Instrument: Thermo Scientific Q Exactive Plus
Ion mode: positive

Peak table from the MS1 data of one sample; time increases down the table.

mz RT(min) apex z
262.139 1.27 6.3e5 -
319.140 1.27 6.2e5 -
202.118 1.27 5.8e5 -
332.145 1.27 5.7e5 -
105.569 1.27 5.5e5 -
206.102 1.27 5.4e5 -
233.982 1.27 5.0e5 -
359.155 1.27 4.9e5 -
190.107 1.27 4.9e5 -
268.092 1.30 3.9e6 -
190.071 1.31 1.1e6 -
288.118 1.31 8.2e5 1
260.196 1.33 8.4e5 -
279.100 1.33 5.6e5 -
318.119 1.33 4.9e5 1
231.084 1.33 4.9e5 -
147.044 1.34 4.3e6 1
91.054 1.34 3.3e6 1
268.103 1.34 2.1e6 1
95.049 1.34 1.9e6 -
167.089 1.34 1.3e6 -
107.049 1.34 6.0e5 -
363.154 1.35 1.2e6 -
223.020 1.35 6.6e5 -
103.054 1.35 6.1e5 -
327.008 1.35 5.2e5 -
279.159 1.35 4.8e5 -
329.005 1.35 4.7e5 -
440.166 1.36 7.9e5 1
305.097 1.36 5.3e5 -
259.092 1.38 2.3e6 1
240.180 1.38 8.2e5 1
176.092 1.39 1.7e6 1
254.159 1.39 1.0e6 1
159.149 1.39 5.4e5 -
306.165 1.39 4.8e5 -
304.150 1.40 1.9e6 1
221.092 1.40 1.7e6 1
235.074 1.40 6.1e5 -
228.050 1.40 5.6e5 -
265.085 1.42 3.6e6 1
262.038 1.42 7.6e5 -
209.102 1.42 6.5e5 -
88.076 1.43 2.3e6 -
132.095 1.43 8.6e5 -
228.134 1.43 7.0e5 -
226.155 1.44 1.5e6 1
340.132 1.44 6.7e5 -
121.084 1.44 6.2e5 -
132.096 1.46 1.5e6 -
311.123 1.46 1.4e6 1
241.154 1.46 7.4e5 1
362.155 1.46 4.9e5 -
269.088 1.47 4.3e6 1
260.197 1.47 1.8e6 1
213.979 1.47 9.1e5 -
188.055 1.47 7.9e5 -
170.044 1.47 5.9e5 -
276.155 1.47 5.6e5 -
224.055 1.47 5.5e5 -
162.055 1.48 1.1e6 -
121.065 1.49 1.7e6 1
129.102 1.49 1.2e6 -
132.066 1.49 5.6e5 -
138.091 1.49 4.9e5 -
114.091 1.51 3.2e6 -
136.021 1.51 7.2e5 -
237.090 1.51 5.9e5 -
151.061 1.52 1.4e6 -
113.060 1.52 7.2e5 -
291.086 1.52 4.7e5 1
264.101 1.53 7.8e5 -
86.060 1.55 4.3e6 1
212.103 1.56 1.7e6 1
195.076 1.56 8.5e5 -
340.196 1.57 4.8e5 1
239.102 1.58 7.4e5 -
278.116 1.60 8.3e5 1
294.154 1.60 5.9e5 1
268.104 1.61 2.6e6 1
207.079 1.61 1.2e6 1
243.134 1.61 5.6e5 1
347.156 1.64 7.9e5 1
127.050 1.64 7.8e5 -
153.066 1.64 5.8e5 -
360.187 1.66 1.1e6 1
253.093 1.68 5.0e5 -
251.106 1.70 4.8e5 1
88.076 1.72 3.2e6 -
215.139 1.73 8.9e5 1
180.088 1.78 2.1e6 1
221.092 1.78 8.5e5 1
196.154 1.80 2.8e6 1
168.123 1.80 1.4e6 1
279.101 1.82 1.7e6 1
182.102 1.82 7.5e5 1
165.076 1.82 7.2e5 1
210.133 1.84 1.0e6 1
307.079 1.85 4.7e5 2
434.188 1.86 6.1e5 1
254.160 1.87 1.8e6 1
348.140 1.90 3.6e6 1
303.145 1.96 8.5e5 -
405.161 1.97 1.0e6 1
233.113 1.97 6.3e5 1
290.134 1.98 1.5e6 1
318.166 2.00 4.8e5 -
89.079 2.05 2.3e6 1
239.102 2.05 8.0e5 -
276.155 2.06 4.9e5 1
253.118 2.12 7.3e5 1
334.160 2.15 4.9e5 -
100.112 2.28 8.4e5 -
297.108 2.37 3.7e6 1
267.134 2.37 9.6e5 -
311.123 2.37 9.2e5 1
279.101 2.43 8.0e5 1
409.171 2.43 6.4e5 1
118.086 2.44 2.7e6 -
304.150 2.44 1.3e6 1
281.113 2.45 1.5e6 1
121.084 2.46 3.7e6 -
149.023 2.47 7.8e5 -
109.101 2.51 7.9e5 -
120.076 2.53 5.1e5 -
127.050 2.55 1.6e6 1
120.077 2.55 5.8e5 -
375.187 2.57 9.2e5 1
166.075 2.57 4.9e5 -
120.076 2.59 8.0e5 -
98.512 2.60 2.4e6 -
158.961 2.60 9.0e5 -
91.054 2.62 1.3e6 -
205.097 2.63 1.2e6 1
149.060 2.64 2.0e6 1
187.126 2.64 1.9e6 -
167.083 2.64 1.0e6 -
131.049 2.65 3.0e6 1
107.049 2.65 2.0e6 1
331.165 2.65 9.2e5 1
93.070 2.65 4.9e5 -
272.160 2.65 4.7e5 1
118.086 2.66 3.0e6 -
483.171 2.69 5.5e5 1
219.134 2.70 3.6e6 1
88.076 2.74 2.3e6 -
131.070 2.74 6.0e5 -
254.160 2.77 2.6e6 1
191.091 2.79 1.5e6 1
226.128 2.79 5.0e5 -
188.071 2.81 6.3e5 -
260.160 2.92 2.2e6 1
88.076 3.04 2.1e6 -
228.050 3.08 2.4e6 1
295.129 3.09 1.4e6 1
249.127 3.09 6.0e5 1
362.155 3.10 1.0e6 1
227.102 3.14 1.4e6 1
233.149 3.15 4.2e6 1
143.118 3.17 1.0e6 1
86.096 3.17 9.0e5 1
318.166 3.22 6.1e5 -
158.081 3.25 2.0e6 1
246.145 3.26 3.4e6 1
266.069 3.27 6.2e5 1
247.129 3.29 4.2e6 1
261.144 3.31 4.0e6 1
243.134 3.32 1.4e6 1
212.149 3.33 9.5e5 1
220.118 3.34 1.0e6 1
520.261 3.34 5.0e5 1
260.160 3.40 2.3e6 1
231.084 3.44 7.0e5 1
226.128 3.44 5.9e5 1
209.102 3.45 3.5e6 1
268.139 3.53 7.2e5 1
203.139 3.58 4.0e6 1
91.039 3.61 5.3e5 -
143.118 3.64 7.4e5 1
237.123 3.64 6.0e5 1
138.055 3.65 4.7e5 1
223.108 3.67 2.3e6 1
281.149 3.67 1.2e6 1
118.086 3.71 2.6e6 -
247.111 3.71 9.9e5 -
307.081 3.71 7.2e5 1
88.076 3.72 2.3e6 -
312.130 3.78 1.5e6 1
318.166 3.89 7.3e5 1
105.070 3.92 3.4e6 1
364.153 3.92 2.7e6 1
118.086 3.92 2.4e6 -
122.096 3.92 1.9e6 1
346.197 3.96 5.2e5 1
359.090 3.99 7.1e5 1
86.096 4.02 8.7e5 1
246.145 4.02 7.0e5 1
88.076 4.04 2.3e6 -
224.149 4.05 6.2e5 1
387.187 4.06 7.1e5 1
